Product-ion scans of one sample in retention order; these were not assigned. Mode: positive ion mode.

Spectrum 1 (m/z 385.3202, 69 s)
132.966 (9); 135.116 (9); 168.991 (9); 201.085 (8); 215.022 (10); 235.263 (7)
237.073 (10); 239.023 (15); 241.092 (13); 253.082 (7); 259.142 (9); 273.193 (7)
283.179 (8); 295.260 (14); 327.168 (7); 340.180 (7); 341.099 (12); 355.177 (8)
365.056 (7); 367.206 (100); 368.170 (7); 371.209 (9)

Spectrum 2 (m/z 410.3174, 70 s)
121.053 (5); 134.074 (18); 157.147 (7); 162.160 (35); 190.012 (100); 277.085 (6)
279.025 (39); 283.109 (48); 284.112 (23); 289.009 (25); 289.150 (5); 292.053 (7)
309.178 (14); 310.959 (7); 324.991 (8); 350.272 (11); 355.303 (6); 383.303 (12)
385.990 (6); 387.294 (9); 387.834 (6); 393.055 (7)

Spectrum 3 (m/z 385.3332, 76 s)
132.934 (12); 162.053 (10); 197.096 (8); 211.091 (13); 219.272 (7); 221.999 (8)
223.209 (8); 241.078 (13); 253.051 (12); 255.140 (12); 257.231 (10); 261.226 (14)
269.137 (12); 273.182 (10); 311.147 (15); 322.084 (14); 328.178 (8); 349.140 (13)
367.255 (100); 368.279 (14); 369.804 (10); 374.665 (10)

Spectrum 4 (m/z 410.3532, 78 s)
134.073 (14); 157.178 (7); 162.028 (53); 190.025 (67); 209.147 (6); 213.189 (7)
258.866 (10); 270.897 (7); 279.063 (55); 283.194 (100); 288.292 (8); 288.777 (11)
289.236 (17); 289.926 (16); 337.272 (6); 348.667 (11); 352.335 (9); 369.334 (7)
374.022 (13); 375.149 (7); 401.961 (16); 403.461 (11)

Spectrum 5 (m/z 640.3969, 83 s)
196.139 (70); 214.139 (100); 268.053 (60); 271.742 (31); 381.178 (23); 401.022 (81)
427.277 (83); 446.232 (47); 459.303 (42); 527.092 (35); 541.116 (35); 549.710 (29)
551.171 (53); 553.733 (24); 565.054 (41); 577.748 (51); 587.898 (28); 593.834 (43)
594.334 (31); 605.334 (22); 612.272 (45); 613.740 (80)

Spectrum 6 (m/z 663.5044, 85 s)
336.259 (25); 399.272 (6); 449.272 (17); 469.803 (7); 495.289 (18); 496.247 (6)
508.272 (6); 540.561 (7); 549.196 (34); 549.420 (9); 551.191 (65); 551.352 (17)
552.281 (41); 607.307 (100); 608.276 (20); 626.116 (6); 627.303 (8); 628.993 (7)
637.251 (28); 643.961 (16); 644.960 (8); 645.321 (9)

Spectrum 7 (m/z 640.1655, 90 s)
196.071 (100); 214.090 (29); 323.075 (11); 349.147 (27); 416.178 (12); 427.118 (22)
446.803 (14); 479.366 (20); 499.209 (17); 527.220 (40); 528.096 (11); 547.803 (49)
549.175 (9); 570.991 (28); 579.830 (10); 582.334 (17); 592.928 (17); 593.388 (21)
594.099 (20); 609.709 (9); 612.162 (39); 620.241 (11)

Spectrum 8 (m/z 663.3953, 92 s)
336.083 (22); 435.929 (8); 465.178 (9); 466.140 (6); 480.991 (10); 495.236 (46)
496.088 (13); 546.116 (7); 549.211 (28); 551.252 (100); 551.400 (12); 552.115 (13)
552.336 (13); 554.553 (8); 595.397 (10); 607.288 (39); 608.374 (11); 615.146 (7)
627.147 (11); 627.586 (12); 643.772 (8); 655.397 (13)

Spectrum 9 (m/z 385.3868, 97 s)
149.053 (9); 179.053 (10); 194.084 (21); 201.109 (11); 223.210 (16); 225.209 (9)
241.152 (11); 255.099 (11); 258.117 (8); 258.993 (10); 273.103 (13); 275.092 (20)
293.116 (8); 302.241 (8); 325.231 (22); 341.067 (13); 348.708 (9); 349.219 (19)
350.366 (9); 354.868 (10); 367.170 (100); 368.187 (20)

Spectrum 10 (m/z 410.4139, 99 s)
148.147 (13); 162.047 (28); 190.044 (100); 213.178 (10); 251.085 (16); 255.053 (8)
271.146 (10); 278.960 (8); 283.111 (79); 284.113 (32); 288.153 (11); 288.930 (22)
289.069 (14); 290.256 (17); 324.056 (9); 373.032 (12); 381.865 (12); 385.912 (11)
391.085 (9); 392.680 (7); 393.153 (10); 397.272 (9)

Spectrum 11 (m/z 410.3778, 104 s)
118.084 (16); 134.116 (20); 161.980 (24); 190.002 (46); 212.991 (8); 227.083 (7)
264.928 (9); 281.116 (7); 283.127 (100); 284.141 (12); 284.991 (7); 288.147 (7)
288.908 (24); 309.240 (6); 322.053 (6); 349.022 (7); 379.686 (7); 381.180 (12)
384.148 (8); 388.146 (10); 391.913 (12); 394.128 (11)

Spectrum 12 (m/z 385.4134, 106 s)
160.022 (11); 173.147 (10); 185.053 (9); 190.084 (13); 210.240 (16); 211.147 (12)
217.084 (31); 235.022 (11); 236.939 (26); 249.014 (13); 265.043 (17); 267.022 (11)
277.058 (10); 303.959 (10); 308.960 (13); 324.272 (10); 349.207 (22); 355.272 (16)
361.022 (10); 367.227 (100); 368.228 (22); 382.662 (10)

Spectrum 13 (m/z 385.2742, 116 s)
159.034 (26); 171.062 (22); 187.209 (29); 204.932 (29); 211.140 (20); 228.991 (23)
237.075 (32); 249.096 (34); 253.105 (36); 257.022 (27); 259.219 (22); 273.105 (29)
308.241 (33); 325.306 (23); 337.085 (32); 338.209 (27); 340.027 (21); 349.170 (35)
361.224 (20); 365.272 (31); 367.171 (100); 368.340 (44)

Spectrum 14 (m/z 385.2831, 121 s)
159.174 (37); 160.969 (21); 183.147 (22); 185.022 (23); 226.241 (23); 239.209 (24)
241.060 (21); 255.189 (23); 256.171 (38); 261.175 (53); 289.307 (29); 311.226 (37)
313.231 (44); 337.178 (23); 340.897 (41); 343.929 (25); 349.245 (26); 353.834 (26)
367.199 (100); 367.380 (46); 368.236 (66); 381.804 (21)

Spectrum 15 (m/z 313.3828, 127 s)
137.053 (15); 138.052 (12); 214.159 (21); 221.178 (23); 253.897 (17); 258.303 (37)
267.928 (33); 296.192 (100); 297.182 (65); 297.338 (20)

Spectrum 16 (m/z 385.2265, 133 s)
149.065 (38); 202.084 (22); 213.022 (22); 219.022 (32); 223.073 (30); 249.178 (23)
255.062 (19); 261.114 (14); 273.303 (20); 296.058 (15); 299.230 (23); 310.084 (15)
323.929 (19); 327.084 (35); 331.186 (24); 344.086 (26); 348.897 (14); 350.365 (17)
355.221 (16); 367.215 (100); 367.929 (20); 368.184 (20)

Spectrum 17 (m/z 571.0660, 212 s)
230.098 (100); 308.022 (35); 329.116 (23); 337.367 (39); 393.150 (47); 394.022 (64)
402.153 (39); 499.336 (30); 507.212 (25); 508.178 (29); 509.772 (32); 524.840 (37)
525.000 (23); 527.097 (52); 535.866 (30); 537.147 (22); 541.397 (64); 543.275 (22)
551.979 (51); 552.855 (24); 553.243 (24); 555.147 (22)

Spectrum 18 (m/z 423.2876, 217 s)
259.084 (27); 289.022 (37); 293.069 (79); 323.115 (24); 354.959 (27); 361.085 (77)
362.991 (49); 364.147 (34); 365.218 (34); 369.178 (27); 377.178 (26); 384.272 (22)
385.740 (26); 387.120 (36); 388.178 (29); 389.084 (32); 394.022 (31); 404.335 (27)
405.332 (100); 406.179 (49); 407.254 (24); 407.497 (26)

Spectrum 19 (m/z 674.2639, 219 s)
244.043 (34); 244.988 (3); 302.116 (2); 352.022 (3); 428.710 (3); 430.148 (3)
445.023 (2); 472.553 (5); 504.162 (100); 505.131 (21); 550.428 (3); 562.177 (3)
585.022 (3); 599.630 (2); 621.430 (5); 629.118 (3); 637.553 (3); 638.772 (3)
643.962 (3); 651.563 (6); 656.194 (5); 657.494 (3)

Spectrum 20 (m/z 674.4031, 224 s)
244.089 (27); 245.107 (3); 422.084 (2); 431.107 (2); 431.990 (2); 503.554 (3)
504.195 (100); 505.226 (18); 528.126 (2); 533.335 (3); 538.147 (3); 539.147 (2)
561.029 (3); 584.618 (2); 586.366 (2); 615.334 (2); 634.647 (2); 654.116 (4)
656.293 (4)

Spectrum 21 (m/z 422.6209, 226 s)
160.178 (49); 204.147 (31); 233.116 (47); 250.929 (71); 281.147 (33); 291.116 (39)
295.116 (51); 306.371 (40); 313.241 (29); 329.022 (35); 329.773 (48); 335.023 (80)
364.303 (30); 364.928 (33); 376.025 (89); 393.178 (56); 399.334 (38); 403.305 (57)
403.866 (29); 404.335 (25); 406.111 (100); 406.437 (39)

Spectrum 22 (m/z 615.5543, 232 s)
285.021 (93); 301.022 (30); 375.178 (30); 403.755 (36); 404.149 (62); 445.493 (32)
499.433 (33); 507.492 (38); 528.917 (29); 541.892 (33); 542.893 (61); 552.000 (33)
555.053 (37); 558.874 (65); 559.981 (100); 570.972 (56); 576.832 (41); 578.829 (48)
579.844 (38); 584.367 (30); 596.220 (41); 611.857 (32)

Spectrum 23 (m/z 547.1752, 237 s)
257.060 (29); 292.954 (30); 332.048 (24); 334.147 (24); 386.147 (35); 399.804 (45)
413.091 (29); 414.084 (26); 431.241 (26); 447.209 (40); 469.153 (43); 483.116 (100)
494.921 (24); 495.305 (28); 503.369 (32); 512.114 (48); 515.179 (25); 517.717 (26)
528.187 (24); 529.102 (64); 530.313 (52); 531.429 (58)

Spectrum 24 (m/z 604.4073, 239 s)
229.159 (5); 233.039 (6); 247.072 (4); 261.030 (5); 293.092 (5); 326.026 (17)
327.094 (6); 342.111 (5); 360.155 (14); 440.803 (3); 441.185 (7); 461.154 (21)
462.279 (5); 472.267 (3); 489.203 (100); 490.225 (19); 491.101 (5); 545.266 (3)
566.905 (5); 575.522 (3); 586.212 (5); 590.678 (4)

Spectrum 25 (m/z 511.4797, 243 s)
186.210 (20); 229.197 (18); 249.200 (32); 284.953 (14); 312.072 (25); 361.168 (17)
379.157 (19); 383.139 (14); 395.272 (11); 405.150 (13); 423.132 (28); 450.170 (44)
451.056 (13); 464.741 (11); 467.171 (100); 468.136 (28); 475.160 (16); 489.084 (11)
493.045 (16); 494.362 (15); 495.053 (27); 502.710 (28)

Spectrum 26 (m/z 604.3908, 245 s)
196.973 (14); 201.150 (15); 285.017 (14); 293.062 (24); 326.124 (20); 342.180 (16)
360.097 (14); 413.752 (17); 442.240 (16); 457.192 (23); 461.150 (26); 472.075 (18)
489.093 (100); 489.901 (14); 490.151 (15); 534.801 (18); 542.010 (15); 543.121 (13)
561.335 (26); 585.023 (44); 585.982 (16); 587.101 (14)

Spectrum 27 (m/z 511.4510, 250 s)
213.099 (29); 255.116 (26); 284.904 (43); 302.022 (28); 305.013 (43); 306.053 (23)
316.335 (45); 347.228 (46); 375.398 (33); 406.116 (28); 440.114 (39); 446.717 (24)
447.148 (26); 449.532 (24); 467.194 (100); 484.708 (23); 486.835 (46); 488.022 (30)
492.074 (29); 493.149 (28); 494.273 (23); 501.663 (48)

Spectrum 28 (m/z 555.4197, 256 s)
334.994 (14); 349.169 (16); 379.168 (28); 423.071 (31); 427.324 (14); 449.283 (17)
465.112 (23); 467.192 (23); 484.000 (18); 491.334 (27); 493.125 (22); 494.166 (24)
495.105 (17); 511.173 (100); 512.227 (19); 515.367 (14); 520.098 (17); 521.113 (13)
536.803 (14); 537.180 (30); 538.366 (14); 539.176 (29)

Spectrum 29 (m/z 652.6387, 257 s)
227.077 (4); 244.089 (75); 245.089 (8); 381.172 (3); 409.217 (14); 440.192 (100)
441.190 (25); 442.199 (2); 561.273 (2)

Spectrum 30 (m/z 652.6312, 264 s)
244.061 (73); 245.130 (22); 341.141 (8); 407.158 (9); 409.329 (10); 410.027 (6)
427.230 (25); 434.186 (8); 440.171 (100); 441.269 (30); 465.365 (6); 512.897 (8)
535.367 (6); 566.678 (5); 577.215 (12); 588.015 (5); 605.942 (6); 615.113 (22)
615.274 (7); 616.003 (10); 618.053 (5); 635.219 (8)

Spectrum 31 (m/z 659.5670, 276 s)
245.070 (41); 387.267 (4); 415.090 (15); 465.241 (6); 489.168 (100); 490.202 (27)
512.381 (5); 571.139 (5); 572.196 (5); 580.394 (10); 595.056 (5); 597.834 (5)
598.121 (5); 601.772 (7); 613.617 (7); 615.060 (5); 621.805 (12); 634.178 (7)
635.585 (10); 640.204 (5); 640.716 (5); 641.029 (7)

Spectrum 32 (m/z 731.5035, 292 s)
226.057 (66); 244.005 (100); 257.960 (32); 339.992 (41); 488.288 (86); 490.555 (41)
493.229 (30); 601.080 (70); 611.805 (41); 616.418 (54); 634.376 (34); 669.260 (29)
673.959 (33); 682.522 (49); 685.058 (31); 685.854 (44); 687.330 (47); 700.209 (29)
712.009 (32); 712.254 (32); 712.745 (42); 729.163 (33)

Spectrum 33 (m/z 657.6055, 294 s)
244.920 (100); 415.017 (84); 416.120 (66); 427.084 (49); 479.248 (81); 481.149 (41)
489.152 (96); 494.136 (46); 528.063 (48); 544.085 (41); 552.053 (46); 593.167 (99)
610.023 (60); 620.877 (59); 632.368 (44); 635.179 (51); 638.188 (65); 639.045 (90)
639.281 (64); 640.246 (63); 641.222 (95); 647.366 (44)

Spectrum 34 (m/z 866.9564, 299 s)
394.314 (3); 412.312 (25); 413.295 (5); 414.333 (5); 574.308 (3); 575.444 (2)
576.281 (3); 704.417 (3); 720.394 (100); 721.380 (45); 722.380 (23); 848.418 (3)
850.458 (40); 864.429 (45); 865.384 (9)

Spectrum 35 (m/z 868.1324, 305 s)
396.239 (3); 414.298 (5); 576.331 (2); 704.416 (5); 720.392 (8); 721.395 (4)
722.429 (20); 723.402 (7); 850.474 (100); 851.433 (51); 865.421 (2); 866.441 (12)

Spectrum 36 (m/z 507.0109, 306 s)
230.134 (28); 299.998 (24); 304.848 (24); 332.793 (20); 370.184 (34); 370.991 (20)
374.024 (31); 377.245 (25); 401.178 (21); 430.679 (20); 443.773 (23); 447.241 (20)
448.147 (31); 460.149 (30); 467.222 (37); 470.996 (63); 487.052 (25); 487.532 (29)
488.058 (34); 489.193 (100); 490.080 (77); 498.741 (30)

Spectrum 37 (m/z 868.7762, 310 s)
396.282 (2); 397.265 (2); 414.334 (2); 704.418 (5); 705.370 (2); 706.352 (3)
720.399 (7); 721.347 (6); 722.424 (17); 723.486 (3); 850.473 (100); 851.455 (42)
852.468 (45); 866.423 (31)

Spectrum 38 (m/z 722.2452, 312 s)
412.240 (9); 412.408 (13); 414.242 (11); 536.178 (6); 558.292 (11); 562.527 (6)
574.259 (12); 576.329 (9); 613.087 (12); 633.928 (8); 653.991 (7); 661.149 (8)
675.616 (10); 684.878 (8); 702.299 (9); 703.217 (8); 703.858 (6); 704.395 (100)
705.344 (37); 706.352 (31); 720.369 (38); 720.496 (8)

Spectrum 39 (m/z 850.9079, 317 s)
378.301 (4); 396.306 (26); 397.297 (8); 558.286 (6); 559.346 (2); 704.391 (100)
705.354 (45); 706.387 (9)

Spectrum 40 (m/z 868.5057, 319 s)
396.298 (6); 412.323 (5); 414.328 (23); 415.306 (5); 576.275 (3); 577.361 (2)
704.458 (2); 720.431 (11); 721.396 (7); 722.421 (100); 723.392 (45); 724.430 (10)
838.498 (3); 850.433 (39); 851.447 (20); 852.439 (4); 862.429 (11); 863.414 (14)
864.460 (4); 865.422 (6); 866.435 (39)

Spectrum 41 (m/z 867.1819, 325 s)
381.253 (2); 394.208 (2); 395.245 (5); 396.269 (5); 412.327 (44); 413.358 (7)
414.284 (10); 574.278 (7); 703.514 (2); 720.383 (100); 721.351 (48); 722.394 (36)
723.433 (14); 848.421 (2); 850.396 (14)

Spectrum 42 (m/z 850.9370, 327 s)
378.273 (9); 396.295 (18); 516.834 (4); 537.281 (3); 681.993 (5); 703.022 (5)
704.374 (100); 705.361 (34); 706.427 (24); 707.326 (7); 707.491 (4); 787.053 (3)
796.085 (3); 813.002 (4); 814.431 (4); 818.553 (3); 822.216 (4); 826.622 (4)
830.179 (6); 832.132 (4); 848.485 (24); 849.426 (4)

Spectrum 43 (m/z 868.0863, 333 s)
378.308 (26); 379.280 (4); 396.367 (4); 414.306 (24); 415.333 (3); 576.336 (5)
577.258 (2); 720.385 (4); 721.451 (4); 722.391 (100); 723.373 (40); 724.417 (8)
850.434 (21); 851.415 (11); 866.394 (8)

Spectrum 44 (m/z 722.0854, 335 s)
378.340 (3); 380.381 (2); 398.353 (9); 414.310 (14); 415.341 (3); 560.344 (100)
561.325 (39); 562.340 (4); 574.319 (4); 575.337 (2); 576.359 (21); 577.302 (7)
578.345 (3); 704.368 (4); 720.328 (4)

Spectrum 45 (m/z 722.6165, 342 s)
253.185 (2); 378.244 (4); 380.242 (2); 381.323 (2); 396.283 (5); 398.346 (8)
407.121 (3); 414.320 (53); 415.278 (10); 416.292 (6); 560.329 (23); 561.387 (7)
576.326 (58); 577.317 (20); 578.399 (11); 594.116 (3); 646.272 (2); 703.269 (3)
704.378 (100); 705.382 (43); 706.387 (7); 720.341 (6)

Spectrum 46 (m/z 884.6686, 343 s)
396.285 (36); 411.315 (10); 412.276 (13); 722.352 (14); 736.405 (30); 737.250 (10)
737.495 (7); 738.423 (23); 739.326 (10); 820.353 (8); 850.370 (12); 851.481 (9)
852.551 (11); 853.491 (12); 864.443 (15); 865.323 (20); 865.480 (11); 866.438 (100)
867.411 (37); 867.633 (9); 868.445 (11); 882.447 (93)

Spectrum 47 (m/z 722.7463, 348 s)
378.267 (3); 380.342 (5); 381.340 (3); 396.343 (6); 398.326 (8); 399.301 (5)
414.317 (15); 415.222 (4); 416.330 (7); 560.283 (42); 561.338 (16); 574.329 (4)
576.297 (17); 577.307 (7); 578.391 (10); 676.072 (3); 704.361 (100); 705.369 (32)
706.383 (11); 711.731 (5); 720.275 (7); 720.521 (5)

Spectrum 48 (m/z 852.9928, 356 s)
380.312 (4); 398.330 (19); 399.210 (2); 399.434 (3); 560.383 (3); 706.379 (100)
707.382 (48); 708.389 (10)

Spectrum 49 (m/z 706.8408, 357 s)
366.220 (2); 380.242 (5); 381.252 (3); 398.341 (66); 399.322 (20); 441.256 (2)
560.337 (100); 561.343 (39); 562.285 (10)

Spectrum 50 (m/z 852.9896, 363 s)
380.297 (2); 398.316 (18); 399.319 (9); 560.349 (5); 706.393 (100); 707.389 (46)
708.371 (10)

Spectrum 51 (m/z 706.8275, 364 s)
366.308 (3); 380.337 (5); 398.327 (54); 399.365 (15); 560.333 (100); 561.319 (42)
562.325 (8); 686.646 (2)

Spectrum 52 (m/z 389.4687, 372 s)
148.046 (32); 193.897 (32); 242.053 (44); 253.992 (35); 261.161 (56); 274.084 (36)
310.178 (42); 311.280 (50); 313.209 (37); 318.084 (39); 321.148 (56); 328.393 (49)
342.219 (47); 346.147 (34); 347.057 (32); 354.208 (32); 370.154 (78); 370.789 (38)
371.174 (100); 371.834 (53); 378.795 (35); 383.397 (43)

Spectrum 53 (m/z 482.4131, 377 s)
299.119 (3); 392.198 (15); 393.218 (3); 418.186 (11); 419.167 (6); 436.210 (100)
437.185 (31); 438.166 (78); 439.166 (19); 440.211 (3); 446.143 (3); 454.162 (8)
455.204 (3); 464.144 (14); 465.143 (5); 466.204 (2)

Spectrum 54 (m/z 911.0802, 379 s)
380.382 (3); 398.325 (8); 399.367 (3); 560.390 (6); 561.380 (6); 706.407 (11)
707.420 (7); 748.422 (7); 749.463 (3); 750.402 (4); 764.439 (27); 765.426 (11)
766.415 (4); 850.505 (6); 851.543 (4); 908.521 (100); 908.724 (9); 909.479 (35)

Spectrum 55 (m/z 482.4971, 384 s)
187.174 (3); 300.152 (4); 318.129 (4); 392.199 (9); 393.090 (4); 418.183 (8)
419.277 (3); 420.153 (3); 422.055 (3); 423.079 (3); 436.146 (100); 437.193 (31)
438.181 (70); 439.191 (20); 445.145 (5); 446.120 (3); 454.255 (9); 463.221 (10)
464.151 (14); 465.130 (8); 466.187 (4); 474.786 (5)

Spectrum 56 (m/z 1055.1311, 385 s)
380.238 (4); 380.405 (2); 398.333 (28); 399.336 (5); 560.357 (7); 706.409 (100)
707.357 (39); 708.386 (12); 717.029 (3); 852.489 (62); 853.506 (32); 854.520 (15)
908.518 (67); 909.481 (35); 910.487 (10); 911.375 (3); 994.450 (3); 1004.428 (3)
1015.796 (3); 1017.182 (2); 1017.991 (2); 1052.623 (2)

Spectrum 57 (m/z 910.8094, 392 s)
380.353 (7); 381.397 (3); 398.351 (29); 399.360 (9); 602.349 (6); 603.379 (3)
688.410 (4); 704.423 (2); 748.471 (97); 749.409 (37); 750.415 (13); 764.439 (100)
765.391 (42); 766.422 (13); 850.444 (45); 851.476 (18); 852.456 (5); 908.482 (4)

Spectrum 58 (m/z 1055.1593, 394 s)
380.334 (11); 398.326 (43); 399.385 (11); 706.426 (100); 707.362 (52); 708.399 (7)
850.475 (22); 852.495 (77); 853.397 (27); 853.589 (8); 854.481 (13); 908.494 (68)
909.542 (39); 910.393 (15); 910.581 (8); 911.606 (7); 1012.344 (7); 1017.040 (7)
1034.053 (7); 1035.700 (7); 1036.364 (8); 1053.642 (8)

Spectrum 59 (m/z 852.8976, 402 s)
380.247 (2); 398.320 (18); 399.444 (5); 516.244 (3); 518.160 (3); 518.927 (11)
560.316 (3); 706.417 (100); 707.405 (46); 708.399 (9); 722.192 (4); 723.089 (2)
755.048 (4); 762.208 (2); 763.418 (3); 780.264 (4); 781.349 (5); 815.708 (2)
832.228 (4); 833.287 (3); 834.713 (2); 850.433 (3)

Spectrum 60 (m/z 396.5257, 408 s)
128.088 (15); 129.076 (14); 143.117 (21); 145.169 (33); 157.138 (19); 166.189 (17)
171.128 (23); 178.163 (33); 185.133 (15); 197.090 (18); 213.180 (16); 253.168 (23)
324.188 (20); 327.291 (36); 335.045 (20); 366.212 (17); 377.155 (31); 378.217 (29)
379.062 (17); 379.232 (15); 380.185 (30); 381.308 (100)

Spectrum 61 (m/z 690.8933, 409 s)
357.091 (62); 511.247 (19); 556.286 (16); 574.106 (12); 577.146 (20); 578.172 (28)
601.215 (12); 620.420 (17); 621.099 (51); 622.026 (12); 625.214 (14); 627.157 (26)
628.335 (17); 633.120 (26); 643.195 (100); 644.237 (40); 645.213 (54); 646.299 (12)
671.128 (25); 671.372 (18); 673.207 (24); 674.285 (34)

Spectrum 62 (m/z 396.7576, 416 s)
136.132 (17); 143.050 (21); 145.062 (23); 154.022 (16); 157.120 (27); 159.044 (22)
187.156 (16); 249.241 (16); 253.116 (52); 283.150 (35); 296.116 (24); 327.310 (41)
337.115 (15); 354.346 (32); 359.214 (15); 362.147 (29); 377.267 (40); 378.295 (100)
379.148 (15); 380.133 (27); 380.338 (20); 382.293 (24)

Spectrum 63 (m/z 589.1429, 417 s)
209.070 (9); 267.104 (9); 269.205 (10); 322.177 (10); 381.208 (7); 391.245 (14)
393.215 (10); 407.287 (15); 409.291 (100); 410.242 (21); 425.259 (90); 426.279 (33)
427.239 (48); 428.253 (12); 454.260 (8); 526.178 (7); 543.113 (8); 545.105 (6)
569.220 (15); 570.266 (33); 571.211 (21); 572.158 (7)

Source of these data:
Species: Fungi
Acquired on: amaZon X
Preparation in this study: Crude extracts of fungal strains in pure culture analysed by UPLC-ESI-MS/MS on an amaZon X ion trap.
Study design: Crude extracts of many fungal strains isolated from plant root endosphere were profiled by UPLC-ESI-MS/MS for chemotaxonomy. Each run is a different strain in pure culture.
Setting: root endosphere isolate
Material: crude extract of pure fungal culture
Method: UPLC-ESI-MS/MS, amaZon X
Project: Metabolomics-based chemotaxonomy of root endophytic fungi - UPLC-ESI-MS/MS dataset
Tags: Endophytes, Fungi
Accession: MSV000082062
